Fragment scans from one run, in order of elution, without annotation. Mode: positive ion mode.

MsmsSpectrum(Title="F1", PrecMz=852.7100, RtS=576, ions=[(89.0536,48),(171.0970,57),(184.0689,167),(185.0744,57),(195.1205,47),(213.1442,51),(283.2591,1000),(284.2660,206),(337.1025,57),(337.1561,46),(354.8930,50),(378.3279,53),(381.9316,76),(452.3695,51),(482.3144,47),(539.3602,50),(575.5117,113),(723.4857,52),(848.7520,49),(849.6959,56),(850.7037,106),(852.7163,151)])

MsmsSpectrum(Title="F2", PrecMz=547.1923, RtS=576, ions=[(105.0311,26),(107.0859,24),(135.1202,25),(147.0010,35),(164.9186,39),(200.8607,27),(231.2452,34),(233.0714,101),(249.9084,24),(260.0504,31),(275.1051,25),(283.2604,28),(298.3406,28),(308.2194,41),(324.1834,33),(336.6933,26),(337.1015,1000),(338.1041,120),(400.2543,44),(458.2900,36),(545.3614,32)])

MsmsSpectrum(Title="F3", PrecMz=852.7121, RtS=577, ions=[(80.9419,83),(121.0984,64),(122.1040,80),(146.9815,107),(181.0866,76),(184.0718,318),(209.1111,63),(283.2616,1000),(284.2661,250),(295.2237,64),(307.2604,86),(325.2608,63),(337.1036,137),(365.1476,65),(466.7971,75),(565.4281,93),(567.4401,63),(575.5083,103),(579.6935,74),(849.7194,69),(850.6928,87),(852.7108,412)])

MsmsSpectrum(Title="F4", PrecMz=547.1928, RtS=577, ions=[(164.9153,41),(177.0815,30),(227.1241,86),(232.1173,28),(233.0769,289),(233.1168,57),(234.1261,32),(242.8438,63),(245.1401,46),(255.1516,34),(256.2316,61),(277.0976,34),(283.2668,90),(283.3197,27),(284.8173,28),(302.7940,48),(336.7531,37),(337.1034,1000),(338.1061,247),(366.1365,30),(376.3930,37),(417.2145,29)])

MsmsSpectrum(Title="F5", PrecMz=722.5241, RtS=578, ions=[(99.0749,354),(115.0725,256),(117.0868,905),(157.1181,622),(175.1292,751),(186.1206,235),(215.1387,231),(233.1727,1000),(244.1588,201),(273.1857,343),(291.2165,462),(349.2571,263),(361.2698,412),(389.2487,315),(390.2529,220),(407.2968,211),(409.2660,200),(447.2931,544),(505.3358,479),(563.3687,275),(621.4192,375),(679.4616,452)])

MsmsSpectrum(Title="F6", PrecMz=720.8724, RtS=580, ions=[(99.0756,268),(115.0706,423),(117.0869,1000),(157.1198,495),(175.1314,969),(215.1417,504),(233.1725,838),(291.2154,409),(302.2061,373),(337.1031,290),(361.2709,266),(389.2478,273),(425.3107,333),(447.2903,636),(483.3513,321),(505.3335,428),(563.3730,439),(616.4569,292),(621.4243,340),(622.4241,280),(674.5087,246),(679.4619,270)])

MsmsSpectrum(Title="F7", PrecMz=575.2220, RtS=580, ions=[(119.0810,56),(153.0020,62),(167.9203,51),(175.0655,53),(176.0669,78),(184.8874,82),(185.1358,58),(233.0740,135),(259.0893,125),(260.0919,79),(261.1053,516),(262.1128,71),(263.1258,49),(265.1659,55),(327.1473,47),(335.1726,56),(337.1056,1000),(338.1041,241),(365.1325,900),(366.1392,221),(448.2906,61),(573.4182,47)])

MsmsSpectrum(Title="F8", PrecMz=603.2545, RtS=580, ions=[(173.1478,81),(184.8855,86),(229.1877,64),(233.0708,130),(261.1046,245),(262.1100,78),(289.1289,84),(291.1649,83),(297.2727,74),(331.1611,86),(337.1031,203),(338.1064,148),(365.0477,80),(365.1349,1000),(365.2189,78),(366.1369,323),(367.1354,94),(393.2980,87),(463.1763,72),(483.0889,105),(601.3012,104),(601.4724,123)])

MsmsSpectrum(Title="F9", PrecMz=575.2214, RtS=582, ions=[(106.0689,55),(164.9229,50),(190.9172,39),(227.1678,73),(232.0783,43),(233.0706,50),(258.1194,52),(261.1125,342),(262.1072,46),(283.2612,55),(312.9597,38),(337.1044,1000),(337.1790,49),(338.1078,154),(344.8013,59),(365.1329,922),(366.1381,75),(367.1385,48),(395.1674,51),(414.2583,56),(529.3163,52),(573.3596,57)])

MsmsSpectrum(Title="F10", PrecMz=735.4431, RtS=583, ions=[(164.9936,59),(184.0727,204),(185.0681,62),(210.1443,58),(243.1074,76),(269.1680,56),(300.2886,59),(307.2596,50),(308.1839,51),(315.2363,83),(337.1037,129),(355.3068,54),(365.0877,53),(365.1355,1000),(366.1126,71),(366.1357,97),(371.2398,50),(404.7488,54),(463.9398,55),(719.5084,96),(720.5045,57),(733.5566,60)])

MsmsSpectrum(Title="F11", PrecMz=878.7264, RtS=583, ions=[(107.0744,92),(117.0882,186),(183.2078,84),(184.0702,262),(193.0251,92),(265.1635,169),(283.9973,114),(309.2775,1000),(310.2808,311),(311.2882,119),(328.8953,82),(341.2569,118),(349.2726,80),(353.3077,102),(379.3106,84),(397.3445,91),(562.3069,95),(678.7662,96),(767.1290,118),(821.6467,87),(875.6798,80),(878.7382,344)])

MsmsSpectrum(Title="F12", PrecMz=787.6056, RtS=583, ions=[(101.0969,29),(146.9803,58),(184.0706,1000),(185.0700,35),(186.0698,32),(309.2799,163),(310.2805,41),(331.2965,28),(337.0995,98),(388.2885,28),(389.1789,35),(393.3016,54),(394.2988,27),(420.2127,28),(445.2219,134),(600.5000,60),(700.8976,27),(714.5708,27),(783.8694,30),(784.1962,39),(785.5826,32),(787.6042,66)])

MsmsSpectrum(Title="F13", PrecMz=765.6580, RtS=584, ions=[(123.0744,33),(127.1391,43),(161.1164,39),(184.0709,281),(185.0686,136),(197.0870,38),(283.2614,1000),(284.2633,99),(285.2770,44),(317.8719,41),(329.2953,35),(437.2121,34),(453.3430,33),(456.3040,34),(459.2493,37),(495.3291,34),(559.9545,34),(589.8834,45),(762.5908,75),(763.5721,141),(763.6553,47),(765.6560,100)])

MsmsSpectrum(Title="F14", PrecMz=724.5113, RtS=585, ions=[(115.0704,182),(117.0869,667),(157.1172,251),(175.1297,600),(186.1222,397),(206.1349,164),(215.1401,199),(233.1728,559),(234.1759,147),(291.2133,274),(302.2043,186),(337.1029,1000),(338.1035,156),(389.2486,239),(409.2602,172),(447.2899,525),(496.8296,156),(505.3336,365),(563.3710,238),(564.3713,180),(621.4187,368),(679.4543,331)])

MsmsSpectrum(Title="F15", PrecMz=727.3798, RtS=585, ions=[(337.1008,1000),(338.1022,320),(365.1238,66),(389.2479,125),(409.2635,131),(409.7645,74),(438.2845,182),(438.7883,96),(447.2934,128),(467.3107,167),(497.3296,69),(525.8642,68),(554.3732,64),(563.3724,152),(564.3756,101),(583.8838,83),(621.4146,100),(679.4561,77),(680.4701,85),(725.4918,347),(725.5837,146),(725.8275,413)])

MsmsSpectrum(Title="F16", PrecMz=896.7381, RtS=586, ions=[(115.0684,82),(117.0852,82),(181.0783,85),(227.1659,89),(233.1725,76),(244.8458,81),(283.2598,1000),(284.2615,206),(289.1949,80),(315.2814,138),(337.1036,145),(351.2571,80),(365.1314,135),(452.8276,90),(579.4736,81),(581.4783,122),(583.4014,104),(654.5223,89),(675.4539,80),(893.6915,75),(894.6414,79),(896.7427,257)])

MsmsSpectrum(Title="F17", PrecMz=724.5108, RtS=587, ions=[(117.0854,463),(157.1189,618),(175.1295,489),(186.1197,375),(215.1458,237),(233.1704,425),(244.1618,242),(273.1829,196),(291.2151,235),(337.1030,1000),(361.2706,173),(389.2479,342),(438.2883,230),(447.2896,509),(467.3035,183),(505.3293,262),(506.3355,191),(563.3759,437),(564.3744,199),(621.4109,258),(622.4244,222),(679.4586,364)])

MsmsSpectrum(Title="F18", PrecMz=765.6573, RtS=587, ions=[(98.9755,51),(123.1133,67),(177.1674,42),(184.0702,321),(184.1063,61),(185.0719,100),(239.2318,49),(240.1480,46),(260.1396,41),(283.2172,53),(283.2601,1000),(284.2599,165),(331.1232,55),(337.0914,56),(340.9655,47),(365.1446,43),(367.2065,65),(453.3271,51),(578.5331,41),(707.4864,49),(762.5737,44),(763.5782,164)])

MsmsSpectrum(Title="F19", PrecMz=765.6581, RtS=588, ions=[(111.1136,34),(131.0677,33),(164.9140,32),(175.1274,33),(184.0694,212),(224.8552,30),(267.1586,37),(272.2525,36),(283.2604,1000),(284.2620,331),(309.2777,34),(313.2853,33),(337.0965,47),(351.2034,38),(427.3316,39),(437.2753,31),(461.2547,35),(641.4134,34),(761.5918,42),(762.5867,35),(763.5807,78),(765.6619,56)])

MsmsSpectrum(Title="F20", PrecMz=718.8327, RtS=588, ions=[(87.0388,151),(115.0710,172),(117.0871,548),(157.1203,301),(175.1295,914),(206.1338,138),(215.1589,204),(233.1709,1000),(283.2599,253),(291.2158,334),(349.2560,223),(367.2753,156),(389.2464,238),(407.2972,244),(425.3038,190),(447.2917,358),(465.3481,144),(483.3487,193),(505.3337,485),(563.3721,193),(621.4188,248),(679.4520,230)])

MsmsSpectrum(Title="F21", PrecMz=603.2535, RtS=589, ions=[(112.1172,60),(169.9262,103),(184.8896,89),(189.1685,77),(190.0168,58),(225.1072,91),(227.1909,61),(243.2090,62),(261.1049,315),(283.2637,86),(284.8064,58),(289.1814,60),(291.1911,53),(296.9099,63),(337.1063,336),(338.1041,117),(365.1332,1000),(366.1346,127),(367.1269,69),(367.1470,108),(410.7726,91),(505.3242,56)])

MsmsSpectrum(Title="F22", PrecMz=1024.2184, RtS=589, ions=[(140.0364,82),(165.0861,79),(197.1261,77),(249.1316,83),(365.1381,116),(383.7055,111),(442.8379,87),(445.2932,74),(464.3286,97),(466.8307,82),(472.4821,73),(488.3047,86),(499.7902,94),(513.3883,193),(514.3880,130),(517.2985,71),(557.4180,238),(601.4431,83),(683.7680,88),(728.5088,96),(768.5629,75),(1024.2172,1000)])

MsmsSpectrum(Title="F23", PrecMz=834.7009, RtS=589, ions=[(124.0850,66),(128.1451,58),(149.0997,62),(157.1151,62),(171.1234,86),(181.0817,76),(184.0672,77),(195.1198,58),(227.2031,58),(242.8403,69),(285.1808,60),(309.2770,1000),(310.2806,200),(311.2893,86),(380.2585,71),(464.2883,72),(521.4475,152),(764.6185,64),(810.5943,59),(831.6628,81),(832.9536,59),(834.7094,313)])

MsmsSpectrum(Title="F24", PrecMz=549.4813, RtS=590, ions=[(90.9771,85),(152.0024,68),(173.0930,61),(176.0653,83),(184.8850,82),(216.9118,59),(267.0477,69),(291.2420,77),(298.3181,62),(313.1812,61),(319.1894,68),(321.3196,59),(337.1036,1000),(337.1544,116),(338.1049,568),(344.7691,56),(350.2131,73),(547.3457,124),(549.4872,220)])

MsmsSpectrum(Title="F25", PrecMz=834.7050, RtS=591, ions=[(115.0692,110),(133.1365,70),(175.1440,70),(184.0715,154),(226.9494,73),(309.2310,98),(309.2739,1000),(310.2784,574),(311.2914,98),(320.8634,71),(337.1007,202),(359.1605,62),(371.2395,63),(380.2282,62),(398.3853,72),(430.9153,77),(464.3630,61),(521.4489,87),(549.4229,114),(551.4473,64),(831.6553,103),(834.7134,208)])

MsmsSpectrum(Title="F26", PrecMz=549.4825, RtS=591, ions=[(150.0577,62),(175.1294,50),(184.8960,58),(191.0107,43),(207.1218,89),(233.0779,109),(252.8631,36),(269.1525,36),(290.9673,37),(305.9363,37),(306.9085,37),(326.8210,41),(331.2129,41),(337.1017,1000),(338.1069,265),(340.1161,42),(351.2370,53),(383.1430,46),(438.2913,57),(496.3300,68),(525.3485,38),(547.4816,35)])

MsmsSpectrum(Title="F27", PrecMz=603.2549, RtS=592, ions=[(111.1107,53),(213.1613,59),(218.9177,52),(226.9435,53),(227.1817,57),(246.1075,70),(261.1114,60),(283.2569,48),(284.2695,54),(292.1165,56),(293.1671,85),(337.1041,159),(361.9601,56),(365.1332,1000),(365.2492,60),(365.2660,80),(366.1452,208),(367.1334,112),(397.1745,67),(398.4033,61),(601.4802,134)])

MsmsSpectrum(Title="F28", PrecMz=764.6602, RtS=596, ions=[(95.0815,32),(139.1136,27),(148.0831,30),(184.0704,391),(185.0737,69),(249.1062,29),(283.2603,1000),(284.2649,160),(285.2583,36),(337.1061,30),(353.2379,35),(367.2083,58),(395.0560,27),(447.2416,45),(448.8510,28),(482.3310,34),(509.4022,41),(561.8245,33),(678.5847,31),(761.5885,59),(762.5750,30),(762.6099,34)])

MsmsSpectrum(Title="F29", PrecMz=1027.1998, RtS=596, ions=[(145.0393,89),(165.0855,136),(227.1629,88),(267.2121,90),(273.1108,118),(326.8220,89),(331.2191,103),(374.7128,104),(462.7695,102),(513.3912,159),(514.3871,342),(552.3886,124),(557.4134,199),(558.4098,187),(601.4453,117),(692.9635,97),(812.0117,125),(1023.7079,706),(1024.2185,1000),(1024.7192,610),(1025.2239,598),(1027.1954,521)])

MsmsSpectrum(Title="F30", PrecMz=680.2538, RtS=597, ions=[(337.1024,482),(338.1077,77),(365.1335,1000),(366.1365,238),(367.1418,40)])

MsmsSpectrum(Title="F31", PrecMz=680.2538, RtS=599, ions=[(337.1025,459),(338.1049,86),(365.1342,1000),(366.1367,216),(367.1365,29)])

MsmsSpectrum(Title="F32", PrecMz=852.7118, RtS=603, ions=[(85.0972,42),(89.0545,97),(122.0997,55),(149.1316,45),(183.2016,44),(184.0715,48),(239.1363,42),(266.8509,46),(283.2580,1000),(284.2625,201),(337.1039,73),(348.8187,41),(354.2160,43),(365.1407,58),(539.4276,41),(564.7807,45),(565.4314,82),(834.6714,42),(848.6875,51),(849.6860,73),(850.6739,179),(852.7173,165)])

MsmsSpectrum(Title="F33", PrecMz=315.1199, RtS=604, ions=[(105.0290,1000),(106.0344,111),(149.0556,941),(149.1325,53),(150.0604,95),(151.0633,64),(152.0582,48),(183.0884,57),(198.0899,62),(262.1390,56)])

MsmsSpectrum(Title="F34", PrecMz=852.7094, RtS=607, ions=[(134.1003,51),(157.1010,81),(181.1175,58),(183.2035,52),(184.0745,107),(214.1162,47),(271.2576,85),(283.2607,1000),(284.2647,154),(311.2937,53),(313.3005,50),(337.1036,69),(358.9958,43),(566.4205,59),(567.4624,42),(724.5305,43),(772.0043,46),(782.5708,74),(792.5984,55),(796.5926,47),(849.7021,167),(852.7084,336)])

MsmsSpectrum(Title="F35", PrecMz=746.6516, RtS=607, ions=[(121.0957,94),(184.0692,273),(215.1416,151),(226.9456,151),(268.0729,93),(283.2552,112),(309.2764,1000),(310.2890,133),(311.2908,506),(312.2896,180),(313.1959,96),(366.1334,116),(397.3712,129),(408.7466,92),(465.3593,111),(605.5320,115),(678.5962,284),(679.5895,98),(725.4852,92),(725.8232,96),(744.5501,95),(746.6421,111)])

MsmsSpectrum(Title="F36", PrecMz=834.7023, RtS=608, ions=[(155.0988,24),(166.1195,25),(175.0875,24),(177.1074,31),(184.0701,28),(216.9196,29),(226.9420,28),(271.2578,30),(309.2763,1000),(309.3501,41),(310.2834,130),(311.2918,34),(337.1053,78),(353.3073,55),(441.3539,45),(481.2564,30),(521.4409,48),(547.3775,23),(763.5824,36),(831.6833,33),(832.6636,32),(834.6915,264)])

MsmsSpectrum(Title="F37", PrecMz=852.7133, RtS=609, ions=[(87.0414,42),(161.1083,42),(184.0683,36),(197.0791,46),(226.9537,40),(227.1914,71),(239.1636,37),(276.1566,42),(283.2602,1000),(284.2635,111),(337.0972,88),(365.1424,53),(413.4065,39),(525.8235,39),(531.4161,34),(565.4150,42),(596.8655,36),(782.5911,34),(848.6865,50),(849.6834,150),(850.6894,130),(852.7044,240)])

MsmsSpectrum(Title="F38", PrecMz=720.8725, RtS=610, ions=[(99.0755,173),(115.0727,307),(117.0867,585),(157.1184,398),(159.1333,192),(175.1290,641),(186.1180,229),(195.1451,172),(215.1395,240),(215.1571,172),(233.1710,1000),(273.1853,243),(283.2602,709),(284.2660,174),(291.2161,339),(349.2601,260),(389.2504,376),(447.2888,489),(505.3347,245),(563.3747,338),(621.4175,316),(679.4569,379)])

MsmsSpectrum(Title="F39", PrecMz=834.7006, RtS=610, ions=[(133.0782,60),(175.1247,44),(177.1119,33),(180.1383,26),(184.0692,51),(226.9462,29),(227.2405,31),(233.1718,33),(271.2629,31),(291.2691,25),(309.2754,1000),(310.2777,158),(521.4590,36),(541.4067,34),(548.4290,26),(549.4263,55),(581.7501,31),(621.4189,29),(635.7422,30),(831.6800,48),(832.6677,26),(834.6957,193)])

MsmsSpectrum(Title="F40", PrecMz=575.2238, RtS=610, ions=[(158.0953,94),(202.1661,54),(214.1672,69),(215.1713,70),(229.1926,74),(233.0248,68),(255.2147,89),(259.0962,72),(259.1472,59),(261.1082,478),(262.1147,163),(295.1943,151),(300.8111,76),(337.1030,1000),(338.1069,269),(339.1100,91),(362.0734,55),(365.1339,772),(449.1921,81),(555.4729,63),(573.4093,81),(573.4866,111)])

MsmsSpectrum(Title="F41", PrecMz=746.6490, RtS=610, ions=[(115.0696,107),(184.0714,285),(226.9475,108),(309.2760,1000),(310.2854,118),(311.2904,572),(337.1997,95),(397.3821,106),(496.8122,102),(605.5546,96),(612.9035,117),(677.5242,104),(678.6033,339),(679.6022,134),(691.6369,97),(725.8344,100),(726.5117,113),(737.4968,192),(743.5814,126),(744.5110,113),(744.8318,104),(746.6422,147)])

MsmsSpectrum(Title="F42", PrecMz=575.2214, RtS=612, ions=[(145.0950,47),(149.1337,44),(162.9919,52),(203.1810,44),(232.0790,50),(233.0759,55),(235.1242,55),(242.8590,46),(245.1413,41),(255.0056,42),(261.1075,385),(263.1610,50),(265.1368,52),(272.9606,57),(300.9016,46),(311.2916,53),(319.1806,50),(337.1053,1000),(338.1072,228),(365.1336,563),(366.1407,91),(573.4889,62)])

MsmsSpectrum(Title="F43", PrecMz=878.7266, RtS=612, ions=[(89.0542,58),(117.0860,92),(135.0957,53),(136.0782,55),(159.1145,78),(183.2060,66),(184.0727,47),(226.9462,152),(233.1762,88),(258.1568,47),(303.1837,48),(309.2767,1000),(310.2766,142),(311.2928,50),(320.2185,52),(365.1343,66),(425.3100,52),(465.3830,61),(509.8295,49),(641.4441,67),(679.5901,51),(878.7268,221)])

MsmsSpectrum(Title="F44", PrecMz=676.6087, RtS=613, ions=[(283.2617,40),(337.1025,498),(338.1043,61),(365.1332,1000),(366.1377,129)])

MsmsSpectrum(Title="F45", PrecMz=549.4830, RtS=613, ions=[(147.0072,69),(200.8582,45),(222.8727,55),(225.0502,63),(233.1111,71),(235.0541,64),(235.0769,70),(251.0647,87),(261.1197,60),(323.9580,47),(337.0605,88),(337.1025,1000),(338.1081,179),(339.1076,86),(361.0244,47),(365.1345,186),(366.1440,47),(367.1451,59),(380.0942,52),(459.2255,58),(547.4575,48),(549.4827,249)])

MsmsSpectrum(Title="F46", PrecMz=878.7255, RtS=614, ions=[(115.0696,123),(149.1302,105),(158.9581,99),(175.1532,108),(189.1608,103),(207.1246,100),(224.1703,119),(233.1708,107),(247.2398,112),(309.2760,1000),(310.2795,397),(311.2945,155),(333.2060,164),(337.1155,96),(353.2394,125),(371.2065,94),(407.3011,137),(526.3526,96),(669.6414,102),(679.4834,123),(876.7151,189),(878.7244,362)])

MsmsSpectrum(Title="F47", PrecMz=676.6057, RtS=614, ions=[(283.2604,48),(337.1031,472),(338.1088,56),(365.1340,1000),(366.1361,119)])

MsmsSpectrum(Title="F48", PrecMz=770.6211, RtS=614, ions=[(117.0851,72),(118.1187,83),(119.0817,71),(124.0899,96),(158.9596,72),(194.9960,94),(226.9540,103),(244.1698,75),(284.2631,152),(285.2651,115),(299.1888,67),(310.1345,70),(313.2744,75),(337.0963,145),(365.1394,82),(433.2350,69),(513.0417,69),(700.5513,79),(745.1973,66),(767.6809,77),(768.5975,69),(770.6141,1000)])

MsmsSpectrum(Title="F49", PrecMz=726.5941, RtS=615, ions=[(115.0710,202),(175.1301,365),(186.1212,438),(197.1149,178),(215.1489,236),(244.1629,258),(273.1846,299),(389.2445,274),(409.2655,256),(409.7680,157),(427.2954,155),(438.2836,226),(447.2914,504),(467.3084,249),(505.3375,268),(525.3549,368),(525.8448,206),(563.3693,416),(621.4200,365),(679.4663,424),(680.4651,287),(726.5907,1000)])

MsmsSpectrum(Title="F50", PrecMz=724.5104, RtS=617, ions=[(99.0727,204),(115.0709,194),(117.0883,808),(157.1174,270),(175.1307,812),(215.1420,254),(233.1699,795),(244.1595,228),(283.2603,1000),(284.2628,370),(291.2122,525),(331.2080,184),(389.2503,641),(409.2692,191),(409.7672,229),(447.2902,552),(505.3395,367),(525.3470,245),(563.3714,444),(621.4141,443),(679.4599,391),(721.6365,466)])

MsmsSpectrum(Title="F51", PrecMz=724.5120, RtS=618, ions=[(157.1186,504),(175.1300,757),(186.1205,299),(195.1483,194),(215.1382,246),(233.1726,554),(234.1730,177),(251.1844,222),(273.1827,237),(283.2609,1000),(284.2650,480),(291.2124,199),(302.2043,213),(331.2299,185),(389.2456,438),(447.2930,623),(505.3326,382),(563.3729,306),(621.4222,280),(679.4597,189),(720.6388,268),(721.6357,263)])

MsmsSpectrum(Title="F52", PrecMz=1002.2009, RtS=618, ions=[(249.1114,115),(274.1649,49),(308.6910,53),(320.8628,49),(331.1790,49),(337.1053,201),(365.1342,89),(377.1844,59),(421.8922,47),(435.2149,58),(440.7639,51),(443.9559,52),(486.3322,61),(489.8296,67),(513.3932,227),(514.4039,121),(557.4214,123),(598.8583,54),(611.3618,49),(686.5969,48),(972.6587,57),(1002.2064,1000)])

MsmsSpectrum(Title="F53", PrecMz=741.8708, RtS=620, ions=[(117.0866,437),(157.1212,238),(175.1284,912),(197.1140,146),(233.1731,1000),(244.1630,159),(273.1772,154),(291.2151,147),(309.2242,283),(309.2773,172),(337.0990,161),(349.2613,150),(389.2493,170),(389.2732,138),(438.2883,142),(447.2950,301),(505.3361,172),(563.3715,174),(621.4056,137),(679.4523,203),(737.4903,223),(739.5825,220)])

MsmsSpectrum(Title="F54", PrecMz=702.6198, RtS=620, ions=[(79.0440,50),(99.0766,47),(163.0721,292),(184.0703,68),(190.0126,40),(216.9207,43),(226.9526,51),(233.1763,64),(289.0917,42),(292.1816,49),(309.2766,459),(310.2808,68),(311.2881,251),(312.2935,60),(321.2085,48),(337.0989,96),(365.1338,1000),(387.2478,130),(417.2602,54),(419.2912,63),(632.5524,55),(700.5388,72)])

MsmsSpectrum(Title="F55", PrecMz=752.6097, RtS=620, ions=[(117.0793,157),(164.0045,162),(179.1163,135),(186.1208,168),(197.1090,149),(205.0519,152),(221.1131,184),(223.1509,184),(309.2721,216),(311.2905,447),(312.2937,399),(337.1022,387),(365.1389,178),(413.2914,201),(417.2703,224),(438.3493,144),(518.3398,136),(525.3506,155),(749.6132,279),(750.5162,162),(750.6048,276),(752.6079,1000)])

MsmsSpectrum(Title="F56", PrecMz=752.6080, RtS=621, ions=[(133.1022,104),(149.0986,134),(167.1272,126),(184.8844,210),(207.1302,111),(216.9174,159),(257.2190,101),(311.2904,357),(312.2916,160),(337.1033,574),(339.3379,115),(441.3020,155),(467.8045,127),(493.2960,119),(609.5226,133),(673.5385,108),(749.6090,135),(750.4910,121),(750.6185,139),(750.6794,101),(750.8246,183),(752.6041,1000)])

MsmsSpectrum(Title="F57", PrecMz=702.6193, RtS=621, ions=[(91.0726,52),(97.0946,57),(184.0679,104),(193.1084,48),(197.1136,52),(201.1620,55),(226.9486,136),(242.8419,48),(309.2343,50),(309.2785,511),(310.2805,115),(311.2885,212),(353.3090,52),(365.1317,1000),(366.1392,75),(397.3702,64),(419.2870,94),(420.2834,56),(699.5618,67),(700.4695,67),(700.5652,96),(702.6168,91)])

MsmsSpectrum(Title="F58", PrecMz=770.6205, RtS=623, ions=[(135.1114,85),(149.1298,91),(157.1194,85),(175.1287,133),(201.1620,112),(226.9494,140),(235.1435,79),(259.0087,78),(262.1923,84),(283.2659,171),(284.2677,122),(285.2658,205),(311.3006,91),(319.2621,107),(322.2264,90),(325.2830,77),(337.1015,193),(397.3798,110),(469.2833,88),(614.4219,96),(768.5555,76),(770.6179,1000)])

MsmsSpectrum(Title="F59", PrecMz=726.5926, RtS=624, ions=[(137.1262,112),(157.1196,110),(305.8670,120),(313.1989,170),(337.1021,177),(337.2615,103),(388.2450,110),(390.2434,141),(409.7632,126),(438.2815,272),(438.7887,129),(439.2872,146),(447.2903,284),(503.3180,110),(505.3518,146),(525.8479,151),(554.3679,156),(563.3698,125),(583.3945,170),(621.4211,255),(679.4539,178),(726.5880,1000)])

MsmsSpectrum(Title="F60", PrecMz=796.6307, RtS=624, ions=[(117.0845,233),(157.1196,308),(175.1292,602),(195.1434,254),(215.1347,152),(226.9519,317),(233.1701,441),(309.2723,292),(311.2839,216),(349.2562,202),(365.1405,187),(367.2672,171),(442.3269,160),(447.2791,235),(505.3243,169),(563.3753,207),(621.4226,439),(737.4968,577),(745.1777,189),(793.6665,197),(794.6548,258),(796.6315,1000)])

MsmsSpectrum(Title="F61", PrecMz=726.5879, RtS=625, ions=[(186.1217,119),(244.1612,97),(337.1009,273),(389.2465,141),(400.2655,146),(411.3607,121),(438.2899,145),(439.2837,124),(447.2899,112),(448.2904,141),(467.3069,138),(467.8160,122),(503.3123,105),(505.3341,122),(525.8504,133),(554.8785,154),(563.3774,204),(621.4175,240),(679.4630,153),(680.4507,109),(723.6066,112),(726.5886,1000)])

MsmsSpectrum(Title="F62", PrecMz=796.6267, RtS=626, ions=[(99.0744,259),(117.0847,516),(118.0917,223),(157.1130,204),(175.1277,647),(227.1958,267),(233.1735,444),(309.2761,193),(310.2780,247),(311.2908,820),(339.2836,218),(365.1289,256),(380.2451,258),(425.3170,175),(447.2903,337),(465.3335,263),(505.3394,303),(563.3660,311),(621.4257,334),(679.4518,233),(737.5101,229),(796.6257,1000)])

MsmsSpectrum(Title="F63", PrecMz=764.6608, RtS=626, ions=[(184.0710,95),(283.2607,1000),(284.2645,222),(285.2628,21),(764.6608,122)])

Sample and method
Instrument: maXis
Study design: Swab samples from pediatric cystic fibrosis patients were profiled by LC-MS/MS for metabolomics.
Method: maXis LC-MS/MS
Run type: blank
Dataset: Pediatric CF samples
MassIVE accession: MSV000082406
